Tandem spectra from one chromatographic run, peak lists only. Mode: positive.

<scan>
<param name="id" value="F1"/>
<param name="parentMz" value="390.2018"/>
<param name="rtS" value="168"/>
<mzs>388.1999 319.0969 304.1239 279.1723 279.0258 232.1182 231.1124 229.0903 226.1240 221.1241 197.1227 195.1111 193.1236 186.0873 184.0823 171.1452 167.0861 166.0823 166.0580 141.0580 132.0981 126.0863 121.0763 120.0742 116.0663 98.0881 86.0882 84.0360</mzs>
<intensities>5 5 5 10 5 5 37 7 5 6 14 4 4 4 6 11 6 37 6 5 48 4 15 100 13 4 47 14</intensities>
</scan>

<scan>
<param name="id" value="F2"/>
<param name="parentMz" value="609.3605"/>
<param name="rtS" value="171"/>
<mzs>591.3512 584.3223 492.2795 465.2871 464.2888 385.2484 379.1985 344.1797 328.2261 326.2074 245.1102 244.1261 230.1111 229.1545 229.1172 217.1315 215.1385 199.1437 199.1060 197.1264 183.1456 167.1171 144.0983 127.0818 126.0513 120.0735 116.0651 86.0890</mzs>
<intensities>22 17 40 18 100 29 40 65 26 29 41 20 24 51 18 19 49 36 20 26 54 18 34 33 17 17 41 51</intensities>
</scan>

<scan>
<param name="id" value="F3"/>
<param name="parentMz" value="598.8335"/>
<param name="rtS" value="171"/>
<mzs>584.3264 583.3234 555.3210 459.2101 455.2669 360.1956 345.1852 344.1813 342.1796 340.1324 271.1663 247.1266 245.1237 243.1666 229.1522 227.1024 218.1348 217.1322 215.1349 199.1057 195.1091 167.0818 145.1012 144.0983 120.0761 118.0795 116.0655 86.0886</mzs>
<intensities>30 67 11 14 25 28 20 71 23 14 20 16 33 31 28 45 11 41 12 15 19 12 11 100 44 11 28 19</intensities>
</scan>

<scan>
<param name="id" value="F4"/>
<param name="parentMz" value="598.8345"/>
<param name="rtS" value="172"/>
<mzs>584.3271 583.3292 472.2961 456.2702 455.2658 360.1917 345.1875 344.1861 342.1824 271.1665 245.1274 243.1711 229.1527 229.1192 227.1038 217.1336 215.1405 209.0908 199.1056 195.1129 195.0770 183.1471 144.0994 120.0757 118.0808 116.0665 86.0907 84.0364</mzs>
<intensities>21 68 14 11 21 26 14 58 26 22 21 27 34 11 29 36 12 12 22 17 12 10 100 29 15 26 19 12</intensities>
</scan>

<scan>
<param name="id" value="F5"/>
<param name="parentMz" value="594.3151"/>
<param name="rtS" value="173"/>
<mzs>584.3247 583.3264 481.2072 456.2716 455.2619 344.1813 343.1868 342.1786 314.1884 246.1165 245.1135 241.1509 229.1538 227.1024 217.1308 216.1221 213.1550 198.1132 195.1133 181.0933 167.1165 144.0977 120.0748 116.0649 114.0848 101.0642 86.0883 84.0385</mzs>
<intensities>13 44 13 6 15 11 6 16 7 17 100 11 25 7 9 6 6 5 6 5 5 13 14 9 11 13 18 8</intensities>
</scan>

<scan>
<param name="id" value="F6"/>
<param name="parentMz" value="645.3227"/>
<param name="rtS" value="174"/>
<mzs>645.3265 583.3188 533.2401 532.2379 455.2686 435.1849 417.1749 389.1844 349.1544 344.1844 326.2088 263.1411 252.0883 245.1044 244.1254 232.1213 230.1117 229.1501 229.1174 217.1343 215.1407 211.1432 209.0834 200.0993 183.1491 120.0738 116.0655 86.0900</mzs>
<intensities>100 10 7 21 6 7 9 8 16 35 14 12 12 7 8 13 9 24 6 9 9 11 9 8 9 18 12 12</intensities>
</scan>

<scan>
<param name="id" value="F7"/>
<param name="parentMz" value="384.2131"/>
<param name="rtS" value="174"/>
<mzs>366.2112 366.1691 354.6647 338.1988 268.1381 267.1340 244.1318 240.1447 239.1362 216.1386 215.1373 211.1474 183.1451 170.0803 169.1311 166.1249 155.0818 154.0821 140.0349 127.0760 126.0866 120.0485 116.0667 112.1055 86.0894 85.0569 84.0720 77.0345</mzs>
<intensities>5 4 3 10 17 100 4 4 27 4 84 4 5 7 6 4 7 28 3 3 12 4 6 5 23 5 16 4</intensities>
</scan>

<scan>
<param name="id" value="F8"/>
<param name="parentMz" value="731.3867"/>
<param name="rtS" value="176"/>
<mzs>635.3404 584.3298 583.3272 537.2719 536.2714 508.2802 438.2050 437.1991 427.2689 409.2142 344.1809 342.1795 338.1359 263.1433 245.1142 244.1310 241.0833 230.1098 229.1523 227.0988 217.1313 215.1372 197.1314 169.1297 167.0791 120.0754 116.0636 86.0911</mzs>
<intensities>26 14 32 15 30 10 8 28 10 13 13 12 24 9 100 9 9 11 27 10 12 8 13 39 9 24 8 17</intensities>
</scan>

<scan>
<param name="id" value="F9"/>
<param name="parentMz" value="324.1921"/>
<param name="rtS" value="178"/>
<mzs>324.1931 309.0724 208.1049 207.1108 197.1269 181.1346 180.1189 179.1154 178.0713 167.1138 166.1098 152.0918 151.1195 151.0845 151.0406 150.0753 137.0663 136.1069 134.0922 123.0890 123.0468 122.0795 121.0712 109.0683 108.0748 95.0556 83.0533 80.0426</mzs>
<intensities>100 1 2 18 2 2 3 26 3 3 2 1 8 5 1 3 11 2 1 1 1 1 4 2 1 2 1 1</intensities>
</scan>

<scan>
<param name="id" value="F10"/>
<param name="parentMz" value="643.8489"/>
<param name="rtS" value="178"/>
<mzs>642.2145 641.2252 584.3304 583.3239 455.2685 427.2679 405.2150 345.1850 344.1808 343.1854 342.1807 326.1723 245.1253 241.1506 234.1320 229.1548 229.1123 227.0984 217.1301 216.1236 213.1595 199.1054 195.1105 183.1096 120.0760 114.0854 86.0903 84.0366</mzs>
<intensities>6 11 19 49 20 6 6 15 100 7 26 6 19 11 8 11 11 25 14 9 8 16 14 6 18 9 13 12</intensities>
</scan>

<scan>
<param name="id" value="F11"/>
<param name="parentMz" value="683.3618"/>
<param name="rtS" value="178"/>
<mzs>583.3298 571.2704 550.2607 454.2554 441.2561 355.1900 344.1838 309.1334 274.1385 263.1408 244.1276 230.1129 229.1524 217.1330 215.1364 213.0844 211.1493 199.1041 183.1471 171.0826 169.1275 167.0768 133.0539 121.0797 120.0757 119.0444 116.0632 86.0881</mzs>
<intensities>4 4 4 6 5 8 13 5 4 8 13 100 34 7 4 7 4 6 7 6 5 6 5 6 7 4 10 9</intensities>
</scan>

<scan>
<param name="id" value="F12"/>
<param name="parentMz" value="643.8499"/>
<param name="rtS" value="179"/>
<mzs>641.2284 584.3205 583.3270 472.2847 456.2664 455.2663 408.2317 345.1864 344.1828 342.1813 245.1192 241.1504 230.1143 229.1535 229.1211 228.1021 227.1006 217.1395 215.1362 211.1409 199.1071 195.1120 120.0783 118.0831 116.0665 114.0864 101.0649 86.0901</mzs>
<intensities>12 17 58 9 7 8 6 26 100 17 16 12 10 25 10 8 37 11 9 7 19 11 10 7 8 8 11 15</intensities>
</scan>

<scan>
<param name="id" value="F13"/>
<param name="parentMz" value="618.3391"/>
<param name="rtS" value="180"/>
<mzs>550.2734 416.1767 406.2191 391.2184 387.2347 387.2026 382.1620 345.1755 344.1839 331.9628 326.2076 314.1836 280.1357 263.1391 247.1341 246.1270 245.1172 232.0578 229.1553 227.1101 217.1320 199.1301 199.1030 183.1098 183.0915 167.1142 120.0771 86.0901</mzs>
<intensities>41 41 44 42 37 40 36 39 74 53 100 45 42 69 52 46 65 40 97 43 42 47 35 70 40 47 71 42</intensities>
</scan>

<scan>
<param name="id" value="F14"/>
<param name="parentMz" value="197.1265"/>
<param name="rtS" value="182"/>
<mzs>197.1281 180.0210 174.9705 169.1320 154.0706 137.0663 124.1053 111.0354 98.0449 84.0646</mzs>
<intensities>100 4 3 3 4 3 13 5 5 4</intensities>
</scan>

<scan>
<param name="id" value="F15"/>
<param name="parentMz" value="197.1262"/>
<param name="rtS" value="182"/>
<mzs>197.1273 169.1500 169.1268 154.1459 154.0688 153.0605 151.9717 141.1334 124.1016 120.0756 106.0305 98.0423</mzs>
<intensities>100 4 11 7 20 4 3 4 5 3 5 5</intensities>
</scan>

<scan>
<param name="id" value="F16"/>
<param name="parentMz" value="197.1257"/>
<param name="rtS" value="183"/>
<mzs>197.1266 179.0562 169.1283 164.0743 158.0309 155.0813 154.0741 141.0304 129.0906 124.1071 98.0457 74.9213</mzs>
<intensities>100 4 9 3 4 4 6 3 3 10 5 1</intensities>
</scan>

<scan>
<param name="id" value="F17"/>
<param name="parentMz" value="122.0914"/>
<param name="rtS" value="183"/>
<mzs>122.0919 106.0696 105.0634 105.0463 79.0440</mzs>
<intensities>63 6 100 19 6</intensities>
</scan>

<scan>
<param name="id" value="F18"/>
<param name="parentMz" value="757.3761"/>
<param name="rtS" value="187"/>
<mzs>640.3060 590.2989 588.3017 529.2647 432.1780 415.2322 414.2153 414.1620 345.1844 344.1797 326.2121 326.1772 267.1281 249.1136 245.1158 244.1253 229.1564 229.1197 227.1016 217.1271 215.1309 211.1388 199.1096 183.1476 183.1172 143.1078 120.0733 116.0625</mzs>
<intensities>12 9 17 8 11 9 12 11 24 100 9 13 11 8 12 12 25 9 13 8 11 9 14 11 10 8 9 11</intensities>
</scan>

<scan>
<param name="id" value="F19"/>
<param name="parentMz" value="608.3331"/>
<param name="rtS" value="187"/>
<mzs>550.9452 365.1884 364.1880 344.1816 337.1970 336.1891 326.2143 319.1605 315.1374 308.2002 283.1704 263.0975 251.1037 248.1399 244.1251 229.1543 224.0897 217.1387 217.1007 215.1398 212.0785 206.0814 205.1089 202.1150 198.0913 164.0342 139.0884 86.0880</mzs>
<intensities>13 35 51 15 28 85 21 24 13 17 19 15 100 14 18 30 25 13 16 45 15 24 13 17 12 15 13 54</intensities>
</scan>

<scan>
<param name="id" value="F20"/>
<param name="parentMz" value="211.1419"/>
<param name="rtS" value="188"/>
<mzs>211.1429 201.0156 185.7831 183.1374 176.0336 155.1544 155.0803 154.0666 138.1263 114.0894 114.0710 113.0594 112.1147 110.0566 98.0560 86.0890</mzs>
<intensities>100 7 2 4 6 3 3 2 5 3 4 3 4 4 12 11</intensities>
</scan>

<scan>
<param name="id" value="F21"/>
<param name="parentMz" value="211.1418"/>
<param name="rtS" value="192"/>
<mzs>211.1420 195.1081 195.0889 189.0104 184.1432 183.1490 183.1235 182.0822 182.0300 179.0455 156.0713 154.0706 143.9919 138.1199 137.1248 134.0570 133.0201 125.9833 119.0275 114.0864 98.0547 86.0893 84.0767</mzs>
<intensities>100 4 4 3 4 13 4 3 4 3 3 3 6 10 2 6 3 6 4 5 3 16 3</intensities>
</scan>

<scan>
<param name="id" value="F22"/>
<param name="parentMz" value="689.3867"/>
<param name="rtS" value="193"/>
<mzs>686.3505 611.1577 535.2208 440.2574 399.1603 384.1065 364.1863 337.1923 336.1874 327.2109 326.2068 319.1590 288.1118 273.1547 263.1032 252.1052 251.1017 239.1333 230.1093 229.1535 224.0901 220.1190 205.0995 178.0800 164.0382 138.0155 132.0592 116.0670</mzs>
<intensities>5 5 6 5 6 5 21 5 17 16 100 9 6 6 6 6 28 5 6 35 16 5 4 5 6 6 4 6</intensities>
</scan>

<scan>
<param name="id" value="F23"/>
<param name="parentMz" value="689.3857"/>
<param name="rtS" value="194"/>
<mzs>686.3484 673.1741 573.7795 566.5908 537.7534 484.9994 447.1885 365.1772 364.1874 344.1781 337.1946 336.1901 328.2141 327.2039 326.2069 319.1754 265.1165 252.1087 251.0981 231.1605 230.1179 229.1536 224.0900 217.0854 167.1209 161.1006 146.0170 86.0880</mzs>
<intensities>5 3 3 3 4 3 6 3 27 5 11 21 3 16 100 5 4 4 20 4 3 34 7 3 3 3 3 5</intensities>
</scan>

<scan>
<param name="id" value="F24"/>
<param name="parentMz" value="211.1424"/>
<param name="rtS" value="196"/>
<mzs>211.1407 183.1542 183.1357 176.0884 155.0732 154.0735 144.0987 115.0761 114.0844 86.0897</mzs>
<intensities>100 10 4 2 7 5 6 3 5 29</intensities>
</scan>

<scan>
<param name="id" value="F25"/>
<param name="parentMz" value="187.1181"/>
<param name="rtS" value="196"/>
<mzs>187.1177 184.8402 184.0858 183.0182 181.1267 173.0721 169.0393 163.9355 163.1147 162.9985 161.0751 152.0595 140.1559 128.0676 124.9512 109.0600 106.0175</mzs>
<intensities>100 10 13 7 11 16 7 7 14 10 13 10 9 9 7 15 9</intensities>
</scan>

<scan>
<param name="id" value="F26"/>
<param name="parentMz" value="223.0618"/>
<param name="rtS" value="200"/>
<mzs>218.0030 216.9897 209.0073 207.0346 196.1352 188.0193 185.1444 178.9510 152.9565 84.9534</mzs>
<intensities>44 20 100 16 16 23 19 26 17 30</intensities>
</scan>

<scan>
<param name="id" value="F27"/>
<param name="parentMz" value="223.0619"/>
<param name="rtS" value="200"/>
<mzs>223.0618 219.0854 219.0110 215.9989 211.9337 211.0079 209.0093 207.0318 200.0105 195.9677 194.0257 191.0006 189.0138 176.9988 176.9619 170.9640 164.0693 160.9799 158.9660 158.0240 153.0646 148.9497 122.9441 121.0503</mzs>
<intensities>100 9 9 6 8 19 34 8 14 10 9 8 4 8 12 8 7 9 13 7 13 12 6 11</intensities>
</scan>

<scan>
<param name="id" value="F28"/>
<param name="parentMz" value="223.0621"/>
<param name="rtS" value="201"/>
<mzs>223.0632 218.0325 217.9722 216.9740 212.0067 211.1114 211.0399 210.0120 209.0169 207.0317 205.9304 200.0658 196.9410 194.9949 192.9932 191.0033 182.8997 181.0145 176.9702 167.0296 163.0261 154.0674 141.9520 127.0286 126.0335</mzs>
<intensities>100 12 16 27 22 22 15 14 11 22 24 26 15 13 13 19 17 23 14 14 12 34 30 18 20</intensities>
</scan>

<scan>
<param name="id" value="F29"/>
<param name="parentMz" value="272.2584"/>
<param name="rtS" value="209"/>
<mzs>272.2617 257.1341 256.2569 255.2519 254.2464 251.0775 248.0522 232.0857 220.0009 219.0150 184.9808 183.0505 177.0125 171.1144 167.1000 167.0170 145.1205 132.1016 118.0753 113.0695 100.0707 95.0551 89.0723</mzs>
<intensities>100 11 8 53 81 9 6 12 13 10 10 11 9 10 5 15 10 8 15 12 17 13 10</intensities>
</scan>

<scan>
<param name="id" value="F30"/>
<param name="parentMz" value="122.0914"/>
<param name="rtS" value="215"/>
<mzs>122.0890 105.0640 103.0504 79.0493</mzs>
<intensities>21 100 12 10</intensities>
</scan>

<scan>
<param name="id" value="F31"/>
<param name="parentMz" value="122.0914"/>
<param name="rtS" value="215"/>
<mzs>122.0904 105.0625 97.0250 95.0414 94.0588 88.0174</mzs>
<intensities>51 100 7 14 7 9</intensities>
</scan>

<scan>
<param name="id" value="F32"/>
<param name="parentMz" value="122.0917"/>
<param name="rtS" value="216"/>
<mzs>122.0927 106.0688 105.0649 95.0570 79.9801</mzs>
<intensities>17 10 100 4 11</intensities>
</scan>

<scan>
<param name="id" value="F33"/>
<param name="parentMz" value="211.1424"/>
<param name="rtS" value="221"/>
<mzs>211.1415 185.0206 183.1412 183.0158 177.1667 168.9616 168.1335 156.0729 145.0741 138.1200 130.9993 114.0863 98.0537 86.0898 84.9525</mzs>
<intensities>100 3 7 3 3 5 2 5 3 3 5 8 10 17 3</intensities>
</scan>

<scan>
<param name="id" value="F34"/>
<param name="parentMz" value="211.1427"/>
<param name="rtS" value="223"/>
<mzs>211.1415 195.1176 184.1525 171.1183 170.9521 170.0153 164.0649 161.1154 154.0721 152.0630 137.0652 114.0855 98.0542 86.0879</mzs>
<intensities>100 2 3 4 4 4 2 2 8 3 4 7 2 16</intensities>
</scan>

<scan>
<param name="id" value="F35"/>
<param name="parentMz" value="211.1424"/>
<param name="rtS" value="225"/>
<mzs>211.1411 197.0084 195.1414 189.0791 183.1452 183.1126 167.9454 167.1499 165.0629 162.0033 155.1318 154.0713 149.0041 143.9935 137.0885 137.0674 114.0855 98.0483 86.0886 86.0640 84.9544</mzs>
<intensities>100 2 2 1 6 2 2 3 2 2 2 6 5 4 3 3 4 2 17 2 2</intensities>
</scan>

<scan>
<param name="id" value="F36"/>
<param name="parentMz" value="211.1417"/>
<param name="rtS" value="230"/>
<mzs>211.1414 188.0509 185.1674 171.9836 168.9685 166.9481 157.0717 155.1483 155.0712 154.0748 143.9709 138.1197 114.0781 86.0927</mzs>
<intensities>100 5 5 3 3 4 3 10 5 5 7 4 4 11</intensities>
</scan>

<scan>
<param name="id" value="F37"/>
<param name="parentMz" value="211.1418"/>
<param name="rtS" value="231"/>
<mzs>211.1434 209.1230 195.0291 193.0937 192.1174 192.0931 184.1515 170.9756 162.0030 155.0767 149.9359 149.0043 128.0614 99.0138 98.0474 97.9402 86.0888 84.9521 82.0572</mzs>
<intensities>100 4 3 2 3 3 4 3 2 3 2 2 3 3 2 2 24 3 3</intensities>
</scan>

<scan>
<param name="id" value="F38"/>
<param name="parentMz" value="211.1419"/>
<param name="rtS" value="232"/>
<mzs>211.1435 186.9856 183.1433 181.0070 171.1083 167.0624 156.1472 153.0626 150.9946 149.0063 138.1214 126.0319 114.0851 98.0565 86.0901 85.0614 80.0475</mzs>
<intensities>100 3 4 5 3 5 3 4 6 3 3 5 9 6 15 7 4</intensities>
</scan>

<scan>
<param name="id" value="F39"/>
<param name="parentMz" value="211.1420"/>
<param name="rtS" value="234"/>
<mzs>211.1396 192.0524 185.9527 183.1481 182.9923 155.1507 138.1291 125.9718 114.0890 113.0518 98.0515 86.0884</mzs>
<intensities>100 4 4 6 5 7 11 5 7 5 5 24</intensities>
</scan>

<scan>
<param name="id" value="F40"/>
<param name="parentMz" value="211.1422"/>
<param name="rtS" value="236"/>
<mzs>211.1405 183.1427 155.1527 154.0699 154.0476 143.9894 140.1361 138.1211 98.0509 86.0915</mzs>
<intensities>100 6 3 7 2 6 3 3 14 20</intensities>
</scan>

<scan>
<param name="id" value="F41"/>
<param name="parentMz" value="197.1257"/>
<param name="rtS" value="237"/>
<mzs>197.1259 169.1273 168.0724 154.0668 150.0572 138.0994 124.1059 118.9120 111.1107 101.0657 100.0317 98.0520 96.0437</mzs>
<intensities>100 4 3 5 4 4 11 4 5 5 5 12 4</intensities>
</scan>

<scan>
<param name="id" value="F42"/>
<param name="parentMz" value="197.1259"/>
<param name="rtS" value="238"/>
<mzs>197.1258 193.0012 179.1403 170.1794 170.1284 170.0749 169.1315 169.0730 149.0547 137.0870 125.1047 113.9351 98.0566 95.0430 84.9531</mzs>
<intensities>100 6 5 3 6 4 12 5 5 5 5 5 9 4 4</intensities>
</scan>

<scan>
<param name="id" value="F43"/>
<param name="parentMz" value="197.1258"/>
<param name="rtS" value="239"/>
<mzs>197.1260 181.0996 174.9715 169.1297 153.0586 144.0124 142.0721 141.1357 140.8346 135.1135 124.1033 120.0781 100.0635 98.0485 86.0495</mzs>
<intensities>100 7 11 3 5 9 4 7 5 5 6 7 5 4 6</intensities>
</scan>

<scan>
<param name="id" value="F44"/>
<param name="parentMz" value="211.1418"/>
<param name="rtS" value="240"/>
<mzs>211.1420 195.1475 192.0439 183.1482 155.0762 154.0691 152.0704 145.9956 137.0951 125.0590 123.1076 98.0559 95.0325</mzs>
<intensities>100 4 3 12 5 20 3 3 4 5 6 8 3</intensities>
</scan>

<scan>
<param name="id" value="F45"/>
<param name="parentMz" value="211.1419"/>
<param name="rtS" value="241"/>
<mzs>211.1423 198.1070 194.1246 193.1133 188.0792 186.9172 183.1468 172.0262 164.9837 162.0060 155.1492 153.0613 149.9312 139.1262 110.0602 98.0471 96.0754 86.0893 84.9535</mzs>
<intensities>100 5 4 2 3 4 4 3 4 3 3 4 4 4 6 6 4 14 4</intensities>
</scan>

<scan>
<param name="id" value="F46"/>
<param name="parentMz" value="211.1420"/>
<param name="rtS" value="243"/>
<mzs>211.1411 209.0345 194.1130 188.0140 187.0768 185.1611 185.1277 183.1461 183.0544 183.0081 177.9760 168.0918 162.0135 155.1030 154.0689 152.9897 144.0779 138.1288 137.1100 135.0113 132.9659 128.0859 127.0377 114.8944 98.0536 98.0359 97.0630 86.0889</mzs>
<intensities>100 3 2 3 3 2 2 5 2 3 3 2 2 2 4 2 2 2 3 2 2 2 2 2 4 3 2 12</intensities>
</scan>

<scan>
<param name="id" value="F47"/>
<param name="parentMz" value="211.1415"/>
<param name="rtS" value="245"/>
<mzs>211.1407 186.9759 185.1623 184.1476 183.1481 179.0548 178.9426 168.0005 155.1438 154.0723 143.0843 143.0086 138.1300 127.0805 126.0489 121.0633 109.0566 102.9618 99.0563 98.0538 86.0886 86.0551</mzs>
<intensities>100 3 2 2 16 2 2 3 2 7 2 2 3 1 2 2 2 2 2 7 9 2</intensities>
</scan>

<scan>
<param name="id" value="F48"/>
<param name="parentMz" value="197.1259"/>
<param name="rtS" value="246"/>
<mzs>197.1237 180.1379 174.9922 173.0745 171.0948 169.1283 154.0721 151.9789 141.1363 133.9594 124.1032 113.0621 98.0516 86.0503</mzs>
<intensities>100 3 3 6 2 6 11 3 3 3 3 4 12 4</intensities>
</scan>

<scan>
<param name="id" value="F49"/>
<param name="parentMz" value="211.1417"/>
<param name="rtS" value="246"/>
<mzs>211.1429 208.9412 183.1469 169.0555 167.0217 155.1486 138.1185 125.9806 102.9646 98.0529 96.0750 87.0871 86.0876</mzs>
<intensities>100 6 8 4 4 7 3 6 5 3 5 4 13</intensities>
</scan>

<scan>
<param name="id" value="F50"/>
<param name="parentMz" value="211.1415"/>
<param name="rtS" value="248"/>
<mzs>211.1429 198.9602 195.0769 191.0358 190.0311 189.0057 183.1486 171.1101 169.9545 166.0431 155.1432 146.9851 138.1198 130.9919 121.0954 115.0187 99.9813 98.0529 97.0546 92.8971 86.0895 84.9475</mzs>
<intensities>100 3 4 4 3 5 12 4 4 6 3 4 4 4 4 6 5 9 3 6 14 3</intensities>
</scan>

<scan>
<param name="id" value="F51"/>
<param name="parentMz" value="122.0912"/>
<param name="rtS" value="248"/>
<mzs>122.0903 110.0324 105.0633 80.0463</mzs>
<intensities>36 8 100 12</intensities>
</scan>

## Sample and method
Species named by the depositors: Homo sapiens
Mass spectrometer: maXis
Method: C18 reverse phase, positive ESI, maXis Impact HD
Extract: SPE, 100% methanol elution
Medium: tryptic soy broth
Material: culture supernatant
Strain: Ralstonia sp. 5 2 56FAA
Setting: aerobic
Data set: HMP cultures full set
